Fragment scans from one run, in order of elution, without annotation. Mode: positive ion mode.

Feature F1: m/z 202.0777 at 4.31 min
{"mz_values": [86.096, 132.101, 91.058, 88.071], "intensity_values": [100, 14, 3, 2]}

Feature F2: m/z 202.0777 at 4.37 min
{"mz_values": [86.096, 132.101, 202.078, 170.869, 141.087], "intensity_values": [100, 14, 5, 4, 4]}

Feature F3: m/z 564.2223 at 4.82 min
{"mz_values": [198.022, 270.080, 252.069, 384.159, 402.170, 133.097, 160.006, 244.102, 224.097, 109.124, 150.010, 198.927, 96.119], "intensity_values": [100, 56, 19, 7, 6, 5, 5, 4, 3, 3, 3, 3, 3]}

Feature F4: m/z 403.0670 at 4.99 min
{"mz_values": [241.014, 403.063, 195.009, 303.795], "intensity_values": [100, 8, 6, 5]}

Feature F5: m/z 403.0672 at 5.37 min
{"mz_values": [241.014, 85.874, 89.889], "intensity_values": [100, 7, 5]}

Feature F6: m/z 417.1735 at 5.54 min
{"mz_values": [237.109, 399.164, 255.065, 191.103, 255.121, 237.136, 86.096, 261.925, 223.899], "intensity_values": [100, 21, 21, 13, 9, 8, 5, 5, 4]}

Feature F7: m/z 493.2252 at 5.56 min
{"mz_values": [493.226, 188.070, 347.168, 261.933, 198.816], "intensity_values": [100, 16, 8, 5, 5]}

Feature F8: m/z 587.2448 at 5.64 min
{"mz_values": [188.071, 205.097, 146.060, 159.091, 182.902], "intensity_values": [100, 10, 6, 3, 2]}

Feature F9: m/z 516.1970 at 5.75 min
{"mz_values": [188.071, 146.060, 118.065, 205.097, 144.080, 247.039, 159.091, 143.073, 115.054, 166.155, 345.990, 406.260], "intensity_values": [100, 21, 9, 9, 5, 4, 4, 3, 2, 2, 2, 2]}

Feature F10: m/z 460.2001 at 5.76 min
{"mz_values": [201.123, 329.121, 183.112, 86.096, 371.959, 299.094, 89.091, 120.093], "intensity_values": [100, 69, 55, 54, 22, 21, 21, 17]}

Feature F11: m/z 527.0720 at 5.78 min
{"mz_values": [275.993, 188.070, 378.025, 123.044, 215.972, 277.001, 349.025, 311.992, 290.007, 185.960, 169.966, 283.995, 199.976, 209.962, 95.071, 201.869, 275.961], "intensity_values": [100, 29, 14, 9, 9, 8, 8, 7, 7, 6, 6, 5, 5, 5, 4, 4, 3]}

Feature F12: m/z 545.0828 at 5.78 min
{"mz_values": [275.992, 246.993, 294.004, 123.044, 258.993, 190.032, 233.982, 235.976, 173.961, 215.971, 199.976, 185.960, 277.002, 365.082, 197.961, 188.071, 492.095, 455.919, 120.091, 221.986, 216.238, 265.005], "intensity_values": [100, 37, 21, 21, 19, 18, 15, 14, 13, 12, 11, 10, 9, 8, 7, 6, 6, 5, 5, 5, 5, 5]}

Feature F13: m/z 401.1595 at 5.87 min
{"mz_values": [198.022, 173.513, 160.006, 219.908, 131.182, 133.223], "intensity_values": [100, 44, 35, 6, 6, 5]}

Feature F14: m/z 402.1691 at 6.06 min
{"mz_values": [269.128, 198.021, 199.025, 86.096, 385.182, 160.006, 151.815, 251.795, 386.665, 285.742, 101.128], "intensity_values": [100, 77, 76, 63, 53, 47, 45, 42, 40, 37, 34]}

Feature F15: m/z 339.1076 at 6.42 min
{"mz_values": [160.075, 132.080, 132.044, 178.057, 118.064, 178.086, 186.846, 107.920], "intensity_values": [100, 18, 10, 5, 5, 4, 3, 3]}

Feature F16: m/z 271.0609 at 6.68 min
{"mz_values": [271.060, 149.015, 88.030, 189.222, 142.982], "intensity_values": [100, 7, 6, 6, 5]}

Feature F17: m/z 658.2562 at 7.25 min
{"mz_values": [220.119, 136.061, 202.108, 526.216, 127.038, 352.164, 220.094, 185.082, 462.134, 424.407, 210.070, 97.028, 220.099], "intensity_values": [100, 32, 22, 11, 5, 4, 4, 3, 3, 3, 3, 3, 2]}

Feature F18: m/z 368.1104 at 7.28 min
{"mz_values": [177.055, 145.028, 117.033, 149.059, 89.038, 207.066, 195.060, 135.045, 163.040, 217.212, 175.039, 223.181, 112.874], "intensity_values": [100, 59, 13, 5, 3, 2, 2, 2, 1, 1, 1, 1, 1]}

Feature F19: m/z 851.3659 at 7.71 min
{"mz_values": [203.052, 437.179, 393.189, 173.132, 191.143, 154.145, 217.067, 786.898, 293.268, 594.492, 448.322, 186.118], "intensity_values": [100, 45, 37, 5, 5, 2, 2, 2, 2, 2, 2, 1]}

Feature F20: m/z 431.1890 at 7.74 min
{"mz_values": [431.188, 269.080, 86.096, 269.133, 201.123, 251.125, 186.160, 175.091, 93.078], "intensity_values": [100, 97, 23, 13, 13, 7, 7, 7, 6]}

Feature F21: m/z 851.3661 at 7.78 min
{"mz_values": [203.052, 437.180, 393.190, 191.143, 173.132, 437.239, 456.284, 198.816], "intensity_values": [100, 47, 36, 6, 4, 4, 2, 2]}

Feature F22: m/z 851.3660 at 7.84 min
{"mz_values": [203.052, 437.179, 393.190, 173.133, 191.143, 279.295, 201.037, 702.796], "intensity_values": [100, 43, 35, 6, 4, 2, 2, 2]}

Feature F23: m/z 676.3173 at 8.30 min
{"mz_values": [334.201, 316.190, 330.118, 328.139, 168.065, 496.254, 298.180, 478.244, 352.212, 150.054, 166.086, 148.075, 514.265, 334.155, 202.086, 300.196, 280.170, 127.038, 160.076, 310.126, 216.103, 570.806, 640.304, 190.085, 300.077], "intensity_values": [100, 54, 46, 44, 35, 35, 26, 17, 17, 16, 12, 12, 8, 4, 3, 3, 3, 2, 2, 2, 2, 2, 2, 2, 2]}

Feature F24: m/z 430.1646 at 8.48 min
{"mz_values": [198.022, 160.006, 98.060, 252.069, 182.027, 214.054, 198.043, 180.011, 149.958, 208.058, 259.228, 349.258], "intensity_values": [100, 31, 10, 9, 6, 5, 4, 3, 3, 2, 2, 2]}

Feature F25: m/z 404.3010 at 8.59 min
{"mz_values": [102.091, 173.507, 198.022, 148.514, 100.075, 90.419], "intensity_values": [100, 19, 12, 11, 7, 5]}

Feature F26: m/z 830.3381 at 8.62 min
{"mz_values": [322.087, 268.075, 346.087, 340.097, 247.998, 298.086, 250.065, 376.097, 394.108, 280.075, 292.076, 310.087, 412.117, 286.086, 353.105, 364.096, 267.068, 334.088, 264.081, 304.076, 228.044, 215.972, 348.101, 210.033, 335.094, 424.117, 252.045, 339.054, 306.053, 238.065, 191.142, 282.092, 209.153, 264.044, 262.066, 297.078], "intensity_values": [100, 98, 62, 48, 47, 46, 40, 38, 36, 34, 33, 30, 26, 25, 25, 23, 20, 20, 19, 19, 18, 17, 16, 16, 15, 14, 14, 13, 13, 13, 12, 12, 12, 12, 12, 11]}

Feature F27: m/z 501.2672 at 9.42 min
{"mz_values": [501.267, 339.086, 321.073, 483.257, 339.215, 277.084], "intensity_values": [100, 25, 16, 16, 4, 2]}

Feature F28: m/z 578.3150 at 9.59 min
{"mz_values": [578.315, 560.304, 542.293, 277.118, 249.123, 120.080, 86.931, 185.181, 220.774], "intensity_values": [100, 14, 11, 8, 7, 5, 4, 4, 4]}

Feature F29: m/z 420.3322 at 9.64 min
{"mz_values": [316.004, 331.027, 357.043, 333.043, 299.001, 153.018, 116.106, 180.029, 324.063, 222.058, 375.052, 309.040, 318.019, 342.019, 248.037, 317.008, 273.021, 154.049, 332.030, 220.042, 271.004, 268.063, 420.332, 315.032, 402.320, 312.254, 188.017, 325.070, 356.058, 344.030, 294.242, 163.022, 149.017, 95.085], "intensity_values": [100, 71, 23, 19, 14, 12, 8, 8, 7, 6, 6, 5, 4, 4, 4, 3, 3, 3, 3, 3, 2, 2, 2, 2, 2, 2, 2, 2, 2, 2, 1, 1, 1, 1]}

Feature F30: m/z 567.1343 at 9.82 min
{"mz_values": [153.018, 301.072, 195.028, 261.040, 127.038, 85.028, 107.049, 193.048, 153.055, 105.018, 192.846, 167.071, 337.317, 208.189, 155.939], "intensity_values": [100, 26, 5, 4, 3, 3, 3, 3, 2, 2, 2, 2, 2, 2, 2]}

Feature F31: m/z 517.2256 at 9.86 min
{"mz_values": [145.086, 216.160, 127.076, 131.071, 271.061, 272.065, 113.060], "intensity_values": [100, 25, 20, 11, 11, 11, 4]}

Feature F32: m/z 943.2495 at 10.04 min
{"mz_values": [153.018, 601.138, 341.104, 219.029, 191.034, 179.034, 261.040, 279.052, 195.029, 493.117, 517.114, 297.063, 177.018, 299.093, 249.040, 625.142, 449.123, 171.029, 600.101, 235.060, 86.021], "intensity_values": [100, 32, 26, 18, 16, 12, 11, 11, 10, 9, 8, 8, 6, 6, 5, 5, 4, 3, 3, 3, 2]}

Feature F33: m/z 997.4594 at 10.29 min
{"mz_values": [539.246, 477.246, 481.205, 395.200, 437.215, 479.227, 329.085, 521.238, 377.194], "intensity_values": [100, 22, 5, 5, 4, 2, 2, 2, 1]}

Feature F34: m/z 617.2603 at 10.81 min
{"mz_values": [453.241, 350.214, 293.211, 151.111, 231.043, 407.236, 275.200, 368.225, 307.171, 332.203, 333.188, 324.199, 177.127, 309.126, 292.228, 435.231, 323.203, 145.060, 357.148, 247.206, 137.096, 196.115, 351.198, 257.189, 279.177, 229.194, 330.735, 282.709, 225.095, 162.021, 254.120, 226.823, 99.080, 453.186, 239.072], "intensity_values": [100, 47, 37, 23, 21, 13, 11, 11, 11, 10, 9, 9, 7, 7, 7, 6, 4, 4, 4, 4, 4, 4, 4, 3, 3, 3, 3, 3, 3, 3, 3, 2, 2, 2, 2]}

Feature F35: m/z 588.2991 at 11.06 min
{"mz_values": [588.299, 570.289, 552.273, 285.076, 320.807, 237.086], "intensity_values": [100, 40, 8, 6, 5, 5]}

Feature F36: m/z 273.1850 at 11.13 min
{"mz_values": [176.143, 204.175, 202.159, 163.135, 160.120, 200.152, 148.120, 119.085], "intensity_values": [100, 10, 5, 3, 2, 2, 2, 2]}

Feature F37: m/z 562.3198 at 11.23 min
{"mz_values": [562.319, 526.298, 544.309, 500.320, 508.288, 237.082, 482.310, 498.307, 414.214, 250.087, 288.102, 480.291, 472.285], "intensity_values": [100, 16, 13, 4, 3, 2, 2, 1, 1, 1, 1, 1, 1]}

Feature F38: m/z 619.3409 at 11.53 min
{"mz_values": [619.342, 601.331, 583.320, 500.319, 482.310, 277.217, 283.022, 213.091, 185.096, 480.529, 151.961, 323.996], "intensity_values": [100, 56, 56, 36, 17, 12, 12, 11, 6, 6, 6, 5]}

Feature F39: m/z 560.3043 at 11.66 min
{"mz_values": [560.304, 542.293, 524.280, 219.137, 498.303, 371.363, 279.822, 327.384, 494.299, 241.090], "intensity_values": [100, 26, 9, 6, 5, 5, 4, 4, 3, 3]}

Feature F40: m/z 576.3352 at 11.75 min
{"mz_values": [576.335, 540.314, 558.325, 514.341, 522.307, 237.082, 341.735, 212.150, 196.023], "intensity_values": [100, 18, 14, 4, 3, 2, 2, 2, 2]}

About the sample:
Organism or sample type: Sorghum bicolor
MS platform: Orbitrap Fusion
Study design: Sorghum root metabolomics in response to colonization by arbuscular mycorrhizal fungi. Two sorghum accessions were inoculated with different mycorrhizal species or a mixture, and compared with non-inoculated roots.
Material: root
Method: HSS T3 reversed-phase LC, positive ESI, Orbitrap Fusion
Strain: accession PI29
Data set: Sorghum Root Metabolomics
Keywords: Sorghum, root, plant
